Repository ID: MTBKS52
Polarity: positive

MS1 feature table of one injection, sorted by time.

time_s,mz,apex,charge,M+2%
956,149.019,9.8e0,-,-
957,636.627,5.7e1,-,-
957,524.496,4.7e1,-,-
957,646.600,4.5e1,-,-
957,540.527,4.2e1,-,-
957,684.623,3.1e1,-,-
957,677.652,2.8e1,-,-
957,689.662,2.0e1,-,-
957,394.333,1.2e1,-,-
957,616.563,4.9e1,-,-
957,630.575,4.1e1,-,-
957,688.647,4.1e1,-,-
957,702.662,2.8e1,-,-
957,401.283,2.0e1,-,-
957,528.554,1.8e1,-,-
957,408.350,1.8e1,-,-
957,480.432,1.6e1,-,-
958,596.596,5.0e1,-,-
958,656.586,3.4e1,-,-
958,284.907,2.0e1,-,-
958,470.445,1.3e1,-,-
958,648.625,4.7e1,-,-
958,142.990,1.9e1,-,-
958,927.232,1.7e1,-,-
958,527.507,1.5e1,-,-
958,149.024,1.3e1,-,-
959,646.614,4.2e1,-,-
959,563.515,3.7e1,-,-
959,520.470,3.4e1,-,-
959,523.490,2.4e1,-,-
959,313.227,2.3e1,-,-
959,726.665,1.9e1,-,-
959,607.589,4.1e1,-,-
959,678.668,3.6e1,-,-
959,546.488,3.3e1,-,-
959,539.525,2.9e1,-,-
959,245.879,2.5e1,-,-
959,700.659,2.4e1,-,-
959,498.488,2.2e1,-,-
960,620.600,5.2e1,-,-
960,510.487,4.9e1,-,-
960,664.646,4.8e1,-,-
960,597.590,2.6e1,-,-
960,399.301,2.2e1,-,-
960,441.306,2.0e1,-,-
960,136.020,1.3e1,-,-
960,574.515,3.8e1,-,-
960,631.572,3.2e1,-,-
960,651.625,3.1e1,-,-
960,532.469,2.5e1,-,-
960,357.250,2.4e1,-,-
960,938.561,1.3e1,-,-
961,605.564,4.4e1,-,-
961,628.545,3.5e1,-,-
961,627.526,1.9e1,-,-
961,490.415,1.6e1,-,-
961,470.460,1.4e1,-,-
961,140.958,8.3e0,-,-
961,634.612,5.5e1,-,-
961,591.552,5.2e1,-,-
961,623.601,3.6e1,-,-
961,686.632,2.7e1,-,-
961,698.638,2.2e1,-,-
961,284.911,1.8e1,-,-
961,440.339,1.3e1,-,-
962,562.515,5.5e1,-,-
962,624.621,5.2e1,-,-
962,610.596,4.2e1,-,-
962,665.658,2.4e1,-,-
962,100.011,2.1e1,-,-
962,685.611,1.5e1,-,-
962,595.579,4.1e1,-,-
962,635.603,4.1e1,-,-
962,512.500,3.4e1,-,-
962,560.510,3.3e1,-,-
962,557.466,1.5e1,-,-
963,524.507,4.9e1,1,-
963,642.578,3.5e1,-,-
963,401.279,2.8e1,-,-
963,654.600,2.6e1,-,-
963,145.952,2.4e1,-,-
963,679.681,2.3e1,-,-
963,639.646,2.1e1,-,-
963,223.991,2.1e1,-,-
963,424.350,2.1e1,-,-
963,710.645,1.8e1,-,-
963,273.166,1.2e1,-,-
964,588.522,3.8e1,-,-
964,674.633,3.7e1,-,-
964,526.525,3.7e1,-,-
964,603.540,3.6e1,-,-
964,569.559,3.4e1,-,-
964,496.464,3.1e1,-,-
964,615.541,2.8e1,-,-
964,629.570,2.6e1,-,-
964,514.521,1.6e1,-,-
964,327.241,8.3e0,-,-
964,143.959,4.9e1,-,-
964,567.554,3.8e1,-,-
964,644.576,3.3e1,-,-
964,520.472,2.9e1,-,-
964,521.464,2.3e1,-,-
964,755.681,1.1e1,-,-
965,538.521,5.6e1,-,-
965,596.589,5.4e1,-,-
965,590.541,5.1e1,-,-
965,659.615,3.8e1,-,-
965,635.616,3.2e1,-,-
965,692.670,3.2e1,-,-
965,510.497,3.1e1,-,-
965,763.501,1.2e1,-,-
965,619.576,3.5e1,-,-
965,678.656,3.4e1,-,-
965,730.696,2.0e1,-,-
966,610.608,5.2e1,-,-
966,684.614,2.5e1,-,-
966,112.089,1.7e1,-,-
966,380.312,1.6e1,-,-
966,105.955,1.5e1,-,-
966,674.643,4.3e1,-,-
966,371.261,1.4e1,-,-
967,593.563,4.7e1,-,-
967,633.586,3.4e1,-,-
967,537.508,2.9e1,-,-
967,508.471,2.9e1,-,-
967,643.586,2.4e1,-,-
967,492.437,1.2e1,-,-
967,576.542,4.9e1,-,-
967,698.639,2.7e1,-,-
967,384.339,2.4e1,-,-
967,357.250,2.3e1,-,-
967,715.676,1.7e1,-,-
968,588.533,4.5e1,-,-
968,658.606,3.7e1,-,-
968,651.639,3.5e1,-,-
968,704.681,3.0e1,-,-
968,572.507,2.2e1,-,-
968,582.589,5.5e1,-,-
968,596.595,5.2e1,-,-
968,551.524,3.3e1,-,-
968,523.486,2.6e1,-,-
968,533.455,2.1e1,-,-
968,722.621,1.8e1,-,-
968,708.482,1.8e1,-,-
969,664.653,4.3e1,-,-
969,581.553,3.9e1,-,-
969,549.503,2.6e1,-,-
969,487.351,1.9e1,-,-
969,861.468,1.5e1,-,-
969,602.540,5.6e1,-,-
969,536.498,4.6e1,-,-
969,642.581,4.3e1,-,-
969,680.680,4.3e1,-,-
969,577.533,3.8e1,-,-
969,553.529,3.7e1,-,-
969,182.960,2.5e1,-,-
969,339.343,2.4e1,-,-
969,313.241,2.3e1,-,-
969,713.650,2.0e1,-,-
969,495.441,1.7e1,-,-
969,101.505,1.0e1,-,-
970,616.562,4.6e1,-,-
970,591.547,4.2e1,-,-
970,243.880,3.3e1,-,-
970,567.546,3.0e1,-,-
970,506.450,2.7e1,-,-
970,673.630,2.3e1,-,-
970,186.979,2.3e1,-,-
970,521.470,2.2e1,-,-
970,639.645,2.0e1,-,-
970,532.483,2.0e1,-,-
970,507.439,1.6e1,-,-
970,662.630,4.7e1,-,-
970,668.593,3.6e1,-,-
970,583.581,3.5e1,-,-
970,512.496,2.9e1,-,-
970,530.469,1.6e1,-,-
971,621.584,3.9e1,-,-
971,560.504,3.6e1,-,-
971,656.599,2.8e1,-,-
971,686.633,3.6e1,-,-
971,628.546,3.1e1,-,-
971,243.886,2.7e1,-,-
971,413.260,2.7e1,-,-
971,570.580,2.5e1,-,-
971,545.476,1.8e1,-,-
971,928.235,1.3e1,-,-
972,630.578,4.3e1,-,-
972,141.982,2.4e1,-,-
972,145.957,1.9e1,-,-
972,112.084,1.7e1,-,-
972,611.508,1.5e1,-,-
972,102.091,1.2e1,-,-
972,662.641,4.7e1,-,-
972,602.551,4.6e1,-,-
972,563.511,3.2e1,-,-
972,399.292,2.9e1,-,-
972,704.693,2.2e1,-,-
972,509.481,2.1e1,-,-
972,284.908,1.6e1,-,-
973,623.607,4.9e1,-,-
973,510.488,4.1e1,-,-
973,625.619,3.0e1,-,-
973,496.471,2.7e1,-,-
973,494.457,2.0e1,-,-
973,635.609,4.1e1,-,-
973,629.559,2.4e1,-,-
974,603.540,4.5e1,-,-
974,510.473,3.6e1,-,-
974,539.523,3.2e1,-,-
974,498.481,2.9e1,-,-
974,698.646,2.6e1,-,-
974,217.098,2.0e1,-,-
974,715.170,1.9e1,-,-
974,550.523,5.4e1,-,-
974,522.487,4.6e1,-,-
974,524.505,3.8e1,-,-
974,688.648,3.2e1,-,-
974,597.599,2.8e1,-,-
974,549.492,2.7e1,-,-
974,380.336,1.9e1,-,-
974,245.876,1.6e1,-,-
975,644.590,4.4e1,-,-
975,624.636,3.4e1,-,-
975,313.223,2.2e1,-,-
975,170.092,1.2e1,-,-
975,632.593,5.4e1,-,-
975,581.564,5.0e1,-,-
975,593.564,4.8e1,-,-
975,143.957,3.7e1,-,-
975,659.594,3.4e1,-,-
975,615.523,3.2e1,-,-
975,575.508,3.1e1,-,-
975,556.564,2.5e1,-,-
975,546.488,2.3e1,-,-
976,540.526,5.1e1,-,-
976,630.572,5.0e1,-,-
976,642.581,3.5e1,-,-
976,656.601,3.3e1,-,-
976,657.582,3.3e1,-,-
976,482.459,2.1e1,-,-
976,622.600,5.6e1,-,-
976,574.515,4.3e1,-,-
976,706.680,3.6e1,-,-
976,617.544,3.5e1,-,-
976,243.882,3.4e1,-,-
976,643.573,3.2e1,-,-
976,512.503,2.9e1,-,-
976,627.530,2.5e1,-,-
976,112.516,1.8e1,-,-
976,394.342,1.1e1,-,-
977,424.349,2.0e1,-,-
977,536.503,4.7e1,-,-
977,522.492,2.9e1,-,-
977,546.501,2.7e1,-,-
977,339.347,1.8e1,-,-
978,652.647,5.0e1,-,-
978,633.135,4.6e1,-,-
978,357.259,3.2e1,-,-
978,508.463,3.1e1,-,-
978,640.569,2.6e1,-,-
978,584.479,2.2e1,-,-
978,621.591,5.3e1,-,-
978,595.564,4.1e1,-,-
978,526.517,3.2e1,-,-
978,507.454,2.1e1,-,-
978,413.260,2.0e1,-,-
978,186.974,1.6e1,-,-
978,476.402,1.2e1,-,-
979,538.519,5.4e1,-,-
979,182.187,3.9e1,-,-
979,510.484,2.5e1,-,-
979,535.474,2.4e1,-,-
979,708.493,2.4e1,-,-
979,641.563,2.3e1,-,-
979,509.459,2.2e1,-,-
979,410.330,1.4e1,-,-
979,149.021,1.4e1,-,-
979,678.664,3.9e1,-,-
980,623.616,3.9e1,-,-
980,688.633,3.3e1,-,-
980,628.564,3.1e1,-,-
980,702.660,3.0e1,-,-
980,357.250,2.8e1,-,-
980,336.304,2.4e1,-,-
980,523.479,2.1e1,-,-
980,142.992,1.4e1,-,-
980,129.988,1.3e1,-,-
980,588.532,4.4e1,-,-
980,553.542,3.7e1,-,-
980,671.612,2.6e1,-,-
980,480.431,1.9e1,-,-
980,111.519,1.7e1,-,-
981,576.532,5.8e1,-,-
981,590.543,5.6e1,-,-
981,605.562,4.8e1,-,-
981,619.575,3.9e1,-,-
981,551.523,3.2e1,-,-
981,654.571,2.5e1,-,-
981,399.310,2.5e1,-,-
981,385.284,2.5e1,-,-
981,339.336,2.2e1,-,-
981,171.145,1.1e1,-,-
981,662.623,5.2e1,-,-
981,600.525,3.8e1,-,-
981,649.627,3.5e1,-,-
981,561.487,3.0e1,-,-
981,336.310,2.3e1,-,-
981,484.379,2.0e1,-,-
981,243.879,2.0e1,-,-
981,570.428,2.0e1,-,-
981,747.532,1.8e1,-,-
981,384.339,1.6e1,-,-
981,478.433,1.6e1,-,-
981,124.087,1.0e1,-,-
982,591.543,4.0e1,-,-
982,548.511,3.7e1,-,-
982,639.631,3.6e1,-,-
982,139.988,3.1e1,-,-
982,587.516,2.5e1,-,-
982,217.102,2.2e1,-,-
982,112.084,1.9e1,-,-
982,617.553,3.9e1,-,-
982,635.596,3.7e1,-,-
982,102.089,2.5e1,-,-
983,590.557,4.9e1,-,-
983,595.587,4.2e1,-,-
983,407.327,2.7e1,-,-
983,702.674,2.6e1,-,-
983,655.568,2.2e1,-,-
983,487.363,2.1e1,-,-
983,616.562,3.8e1,-,-
983,532.465,3.0e1,-,-
983,143.958,2.8e1,-,-
983,558.482,2.6e1,-,-
983,738.673,2.0e1,-,-
983,621.401,1.6e1,-,-
984,692.671,4.4e1,-,-
984,656.595,3.4e1,-,-
984,526.516,3.2e1,-,-
984,534.483,3.2e1,-,-
984,598.602,3.2e1,-,-
984,644.580,4.9e1,-,-
984,664.642,4.7e1,-,-
984,510.482,3.5e1,-,-
984,521.466,2.2e1,-,-
985,662.635,5.3e1,-,-
985,650.640,5.0e1,-,-
985,649.608,4.1e1,-,-
985,524.498,3.9e1,-,-
985,510.495,3.0e1,-,-
985,380.327,2.5e1,-,-
985,689.659,1.6e1,-,-
985,111.516,1.5e1,-,-
985,551.513,3.5e1,-,-
985,547.491,2.8e1,-,-
985,709.626,2.6e1,-,-
985,639.644,2.2e1,-,-
985,526.426,2.0e1,-,-
985,494.465,1.7e1,-,-
986,602.543,4.4e1,-,-
986,146.980,4.3e1,-,-
986,429.304,2.3e1,-,-
986,452.396,2.3e1,-,-
986,129.984,1.2e1,-,-
986,549.502,3.2e1,-,-
986,506.449,1.9e1,-,-
987,550.516,5.2e1,-,-
987,690.658,3.4e1,-,-
987,586.513,3.3e1,-,-
987,575.511,2.9e1,-,-
987,525.517,2.3e1,-,-
987,748.675,1.9e1,-,-
987,495.465,1.2e1,-,-
987,576.543,4.7e1,-,-
987,663.624,4.1e1,-,-
987,561.501,2.8e1,-,-
987,391.276,2.3e1,-,-
987,100.508,1.8e1,-,-
987,584.616,1.7e1,-,-
987,245.871,1.1e1,-,-
988,103.956,3.1e1,-,-
988,112.086,2.6e1,-,-
988,837.567,2.1e1,-,-
988,756.649,1.9e1,-,-
988,607.571,4.5e1,-,-
988,672.608,3.8e1,-,-
988,663.444,2.5e1,-,-
989,468.387,2.6e1,-,-
989,102.128,2.4e1,-,-
989,102.083,1.7e1,-,-
989,111.522,1.5e1,-,-
989,124.086,1.2e1,-,-
989,141.976,1.0e1,-,-
989,596.590,5.2e1,-,-
989,616.558,4.4e1,-,-
989,663.633,4.2e1,-,-
989,524.505,3.9e1,-,-
989,656.586,3.4e1,-,-
989,716.652,3.3e1,-,-
